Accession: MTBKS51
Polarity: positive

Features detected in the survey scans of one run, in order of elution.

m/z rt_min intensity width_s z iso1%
311.079 2.52 1.3e2 3 - -
109.031 2.52 5.9e1 3 - -
130.013 2.53 3.8e1 18 - -
454.176 2.55 1.5e2 3 - -
131.055 2.55 5.5e1 4 - -
121.090 2.56 1.1e2 3 - -
485.215 2.56 7.5e1 2 - -
236.134 2.57 1.2e2 3 - -
550.272 2.58 7.6e1 3 - -
327.996 2.58 6.2e1 2 - -
344.092 2.59 4.3e1 3 - -
384.117 2.62 5.6e1 3 - -
158.087 2.63 9.1e1 5 - -
358.094 2.63 5.6e1 4 - -
415.125 2.66 4.6e1 4 - -
711.208 2.66 4.0e1 3 - -
111.024 2.66 3.8e1 7 - -
178.095 2.66 8.1e1 3 - -
146.065 2.66 6.4e1 3 - -
141.964 2.69 1.0e2 62 1 12
125.028 2.73 1.7e2 3 1 9
130.972 2.74 9.7e1 63 - -
282.982 2.74 7.5e1 3 - -
186.963 2.77 6.6e1 20 - -
453.060 2.82 1.7e2 3 1 28
536.024 2.82 6.0e1 3 - -
424.114 2.82 4.9e1 4 - -
518.055 2.82 4.6e1 3 - -
220.089 2.82 4.3e1 4 - -
367.130 2.82 3.9e1 4 - -
449.230 2.84 1.3e2 3 - -
128.956 2.87 7.0e1 62 - -
193.151 2.89 1.7e2 3 - -
194.146 2.89 9.2e1 2 - -
146.069 2.91 1.5e2 3 - -
361.036 2.91 9.6e1 3 - -
710.209 2.92 7.9e1 4 1 47
219.083 2.93 1.1e2 3 - -
310.166 3.00 5.3e1 4 - -
239.156 3.01 4.1e1 5 - -
